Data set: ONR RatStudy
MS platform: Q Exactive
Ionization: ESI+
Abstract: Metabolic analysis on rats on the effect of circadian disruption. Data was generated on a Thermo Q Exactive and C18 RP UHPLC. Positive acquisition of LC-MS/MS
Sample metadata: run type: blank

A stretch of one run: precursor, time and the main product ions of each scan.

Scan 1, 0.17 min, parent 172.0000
90.948		0.031
97.008		0.029
99.003		0.038
107.950		0.022
109.959		0.034
121.008		0.051
122.019		0.268
125.961		0.023
130.008		0.026
130.966		0.087
131.930		0.025
132.004		0.113
139.018		0.081
148.019		0.033
148.977		1.000
149.941		0.060
149.961		0.025
149.980		0.036
150.014		0.468

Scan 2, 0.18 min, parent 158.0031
76.933		0.028
78.997		0.097
88.968		0.032
90.948		0.033
97.008		0.353
106.992		0.468
107.950		0.026
115.964		0.162
117.959		0.100
121.966		0.117
125.002		1.000
125.961		0.039
128.951		0.164
133.975		0.058
135.945		0.084
135.970		0.035
135.982		0.219
146.961		0.114
148.018		0.035
153.956		0.058

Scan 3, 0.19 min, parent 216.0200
111.044		0.060
123.955		0.038
125.954		0.032
132.955		0.068
133.928		0.041
134.954		0.058
148.977		0.162
150.966		0.147
150.976		0.147
151.939		0.117
151.967		0.036
152.964		0.160
155.070		0.084
160.977		0.051
162.993		0.107
164.992		0.420
166.981		0.036
173.081		0.080
191.971		0.033
193.003		1.000
194.007		0.065
216.020		0.125

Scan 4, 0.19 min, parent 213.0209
88.953		0.033
90.948		0.065
113.964		0.048
121.008		0.069
121.958		0.061
127.969		0.031
130.958		0.117
131.930		0.095
139.018		0.119
148.968		0.225
148.978		0.223
149.941		0.219
149.961		0.190
162.993		1.000
163.998		0.043
167.972		0.107
172.018		0.042
172.977		0.079
188.991		0.033
190.989		0.060
191.024		0.071
213.020		0.590

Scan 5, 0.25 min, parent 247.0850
121.966		0.085
123.964		0.060
124.087		1.000
125.019		0.033
125.091		0.061
131.038		0.035
149.049		0.082
169.045		0.045
175.064		0.122
179.155		0.038
182.956		0.046
193.075		0.106
198.019		0.049
219.022		0.045
219.091		0.265
220.094		0.033
222.932		0.037
223.861		0.054
223.934		0.039
224.928		0.658
237.101		0.050
247.085		0.141

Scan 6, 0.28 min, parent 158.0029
76.933		0.032
78.997		0.091
88.969		0.029
90.948		0.030
97.008		0.343
106.992		0.457
107.950		0.024
115.964		0.177
117.960		0.109
121.966		0.127
125.003		1.000
125.961		0.033
128.951		0.144
130.008		0.024
133.975		0.059
135.945		0.073
135.970		0.038
135.982		0.237
146.961		0.098
148.019		0.032
153.956		0.052
158.003		0.022

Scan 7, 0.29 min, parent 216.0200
111.044		0.049
122.019		0.028
123.955		0.035
125.954		0.037
132.955		0.078
133.928		0.054
134.954		0.064
148.977		0.173
150.966		0.170
150.976		0.136
151.939		0.135
151.967		0.033
152.964		0.186
155.070		0.098
160.977		0.052
162.993		0.102
164.992		0.411
166.981		0.041
173.081		0.096
193.003		1.000
194.007		0.064
216.020		0.140

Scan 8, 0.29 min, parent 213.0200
90.948		0.057
113.964		0.050
121.008		0.065
121.958		0.069
127.969		0.039
128.951		0.100
130.958		0.141
131.930		0.100
139.018		0.108
146.962		0.072
148.969		0.257
148.978		0.240
149.941		0.270
149.961		0.181
162.993		1.000
163.998		0.037
167.972		0.109
172.018		0.056
172.977		0.109
190.989		0.075
191.024		0.065
213.020		0.578

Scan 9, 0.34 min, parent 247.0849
121.966		0.076
123.964		0.085
124.087		1.000
125.019		0.047
125.091		0.062
146.980		0.038
148.087		0.039
149.049		0.105
169.046		0.045
175.064		0.155
182.956		0.049
193.075		0.107
196.932		0.038
198.019		0.066
206.917		0.042
219.091		0.272
222.932		0.043
223.860		0.056
223.930		0.040
224.928		0.820
237.101		0.047
247.085		0.144

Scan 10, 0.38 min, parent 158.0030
76.933		0.020
78.997		0.096
88.969		0.030
90.948		0.029
97.008		0.348
106.992		0.466
107.950		0.026
115.964		0.150
117.960		0.085
121.966		0.111
125.002		1.000
125.961		0.036
128.951		0.149
130.008		0.022
133.975		0.051
135.945		0.076
135.970		0.030
135.982		0.204
146.961		0.103
148.018		0.033
153.956		0.053
158.003		0.022

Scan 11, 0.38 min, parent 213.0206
88.953		0.041
90.948		0.059
113.964		0.040
121.008		0.074
121.958		0.076
127.969		0.037
130.958		0.122
131.930		0.110
139.018		0.119
148.969		0.266
148.978		0.210
149.941		0.278
149.961		0.179
162.993		1.000
163.998		0.036
166.979		0.035
167.972		0.107
172.018		0.057
172.977		0.104
190.989		0.063
191.024		0.076
213.020		0.606

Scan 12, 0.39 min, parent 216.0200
111.044		0.058
122.019		0.029
123.956		0.037
125.954		0.028
132.955		0.055
133.929		0.045
134.954		0.055
148.977		0.155
150.966		0.131
150.976		0.125
151.938		0.107
151.967		0.035
152.964		0.159
155.070		0.096
160.977		0.049
162.993		0.095
164.992		0.368
166.981		0.040
173.081		0.092
193.003		1.000
194.007		0.064
216.020		0.122

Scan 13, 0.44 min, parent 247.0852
121.966		0.065
123.964		0.069
124.087		1.000
125.019		0.045
125.090		0.058
131.038		0.045
149.049		0.099
169.045		0.051
175.064		0.131
182.956		0.054
193.075		0.117
196.932		0.040
198.018		0.083
206.916		0.040
206.980		0.038
219.091		0.288
222.932		0.055
223.860		0.056
223.930		0.040
224.928		0.878
237.101		0.056
247.085		0.161

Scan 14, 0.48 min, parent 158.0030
76.933		0.022
78.997		0.093
88.968		0.032
90.948		0.033
97.008		0.345
106.992		0.471
107.950		0.026
115.964		0.152
117.960		0.088
121.966		0.111
125.002		1.000
125.961		0.033
128.951		0.152
130.008		0.022
133.975		0.055
135.945		0.078
135.970		0.031
135.982		0.203
146.961		0.110
148.018		0.035
153.956		0.057
158.003		0.022

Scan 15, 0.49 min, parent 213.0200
88.953		0.043
90.948		0.058
113.964		0.041
121.008		0.059
121.958		0.072
127.969		0.041
130.958		0.137
131.930		0.112
139.018		0.098
148.969		0.261
148.978		0.224
149.941		0.251
149.961		0.144
150.014		0.029
162.993		1.000
163.998		0.041
167.972		0.091
172.018		0.049
172.977		0.081
190.989		0.055
191.024		0.064
213.020		0.589

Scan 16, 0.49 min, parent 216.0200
111.044		0.061
123.955		0.033
125.954		0.033
129.070		0.026
132.955		0.061
133.927		0.043
134.954		0.068
148.977		0.152
150.966		0.153
150.976		0.141
151.938		0.125
151.967		0.036
152.965		0.164
155.070		0.096
160.977		0.051
162.993		0.102
164.992		0.387
166.981		0.043
173.081		0.087
193.003		1.000
194.007		0.064
216.020		0.130

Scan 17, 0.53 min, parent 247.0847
121.966		0.070
123.964		0.066
124.087		0.786
125.019		0.048
125.091		0.048
146.980		0.038
149.049		0.094
169.046		0.046
175.064		0.149
179.154		0.032
182.956		0.059
193.075		0.102
198.019		0.069
200.966		0.038
206.917		0.046
219.091		0.297
220.093		0.035
222.932		0.046
223.860		0.063
224.928		1.000
237.101		0.049
247.085		0.164

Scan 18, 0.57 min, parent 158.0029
78.997		0.095
88.968		0.029
90.948		0.029
97.008		0.344
106.992		0.468
107.950		0.026
115.964		0.129
117.960		0.078
121.966		0.090
125.002		1.000
125.961		0.033
128.951		0.147
130.008		0.023
133.975		0.046
135.945		0.077
135.970		0.029
135.982		0.170
146.961		0.102
148.018		0.037
153.956		0.057
158.003		0.022

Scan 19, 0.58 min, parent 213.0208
88.953		0.044
90.948		0.059
113.964		0.046
121.008		0.071
121.958		0.079
127.969		0.038
130.958		0.124
131.930		0.126
139.018		0.113
148.969		0.261
148.978		0.214
149.941		0.287
149.961		0.178
162.993		1.000
163.998		0.038
167.972		0.091
172.019		0.049
172.977		0.094
188.991		0.033
190.989		0.065
191.024		0.060
213.020		0.616

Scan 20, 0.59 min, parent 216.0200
111.044		0.059
123.955		0.038
125.954		0.034
129.070		0.023
132.955		0.063
133.927		0.045
134.954		0.060
148.977		0.169
150.966		0.138
150.976		0.145
151.938		0.125
151.967		0.038
152.965		0.174
155.070		0.106
160.977		0.056
162.993		0.094
164.992		0.349
166.981		0.040
173.081		0.098
193.003		1.000
194.007		0.065
216.020		0.126

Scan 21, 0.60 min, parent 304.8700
84.960		0.097
121.966		0.242
123.964		0.217
182.117		0.121
192.872		0.128
197.891		0.141
208.883		0.116
222.977		0.594
223.978		0.255
226.894		0.167
230.908		0.660
232.906		0.225
235.063		0.137
236.861		0.457
253.881		0.372
254.869		0.100
258.883		0.084
264.987		0.434
280.934		1.000
281.936		0.174
282.932		0.351
282.998		0.091

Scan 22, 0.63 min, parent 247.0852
121.966		0.058
123.964		0.061
124.087		0.436
131.038		0.026
149.049		0.077
175.064		0.107
182.956		0.042
183.924		0.030
193.075		0.084
196.933		0.045
198.019		0.060
200.966		0.028
206.917		0.046
206.979		0.030
219.091		0.213
220.094		0.029
222.932		0.046
223.861		0.046
223.931		0.030
224.928		1.000
237.101		0.043
247.085		0.105

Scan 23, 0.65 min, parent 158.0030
78.997		0.094
88.968		0.027
90.948		0.026
97.008		0.354
106.992		0.483
107.950		0.023
115.964		0.081
117.959		0.045
121.966		0.040
125.002		1.000
125.961		0.029
128.951		0.130
130.008		0.022
133.975		0.029
135.945		0.067
135.982		0.074
146.961		0.087
148.018		0.034
153.956		0.045
158.003		0.023

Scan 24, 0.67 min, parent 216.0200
84.961		0.035
111.044		0.081
123.956		0.037
132.903		0.034
132.955		0.064
133.927		0.035
134.954		0.063
148.977		0.190
150.966		0.149
150.976		0.110
151.938		0.102
151.967		0.039
152.964		0.158
155.070		0.140
160.977		0.048
162.993		0.086
164.992		0.255
166.981		0.060
173.081		0.119
193.003		1.000
194.007		0.064
216.020		0.127

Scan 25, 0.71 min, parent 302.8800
84.960		0.385
103.955		0.117
121.966		1.000
123.964		0.359
190.874		0.173
208.883		0.371
220.975		0.147
226.894		0.553
228.910		0.390
230.908		0.493
234.864		0.730
235.063		0.146
237.908		0.893
238.946		0.163
251.924		0.319
252.874		0.198
255.919		0.154
256.883		0.167
262.986		0.133
278.935		0.565
280.868		0.262
280.934		0.897

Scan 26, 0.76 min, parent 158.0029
78.997		0.095
88.968		0.070
90.948		0.069
97.008		0.342
106.992		0.477
107.950		0.063
113.964		0.021
114.972		0.020
115.964		0.082
117.959		0.048
121.966		0.021
125.002		1.000
125.961		0.082
128.951		0.377
133.975		0.025
135.945		0.193
135.982		0.034
146.961		0.256
148.018		0.028
153.956		0.132
158.003		0.025

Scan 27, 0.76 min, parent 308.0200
84.960		0.021
121.966		0.090
123.964		0.062
222.976		0.022
223.978		0.252
224.979		0.947
238.859		0.044
240.859		0.024
255.881		0.035
257.877		0.028
265.988		0.268
266.989		1.000
267.991		0.025
283.999		0.064
285.000		0.212

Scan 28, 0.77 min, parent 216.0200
84.960		0.049
90.948		0.073
111.044		0.124
113.964		0.050
132.958		0.193
133.970		0.051
148.977		0.220
149.961		0.090
150.967		0.190
151.938		0.072
152.964		0.079
155.070		0.188
160.977		0.054
162.993		0.096
164.993		0.195
166.981		0.078
167.971		0.041
173.081		0.178
191.972		0.153
193.003		1.000
194.007		0.056
216.020		0.110

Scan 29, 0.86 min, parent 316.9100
84.960		0.290
121.966		1.000
123.965		0.650
128.865		0.503
144.860		0.164
180.880		0.471
187.902		0.340
203.897		0.238
208.875		0.314
222.899		0.339
226.893		0.191
231.892		0.603
240.909		0.521
248.902		0.417
265.871		0.285
265.901		0.165
266.912		0.232
270.875		0.156
276.866		0.205
293.865		0.290
293.897		0.225
294.881		0.347

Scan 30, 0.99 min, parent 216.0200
90.948		0.080
111.044		0.197
113.964		0.059
129.055		0.063
132.958		0.204
148.977		0.336
149.961		0.097
150.966		0.146
150.976		0.135
151.938		0.085
155.070		0.294
162.993		0.080
164.982		0.070
164.993		0.299
166.982		0.146
172.989		0.085
173.081		0.262
174.988		0.076
191.971		0.208
193.003		1.000
194.007		0.079
216.020		0.114
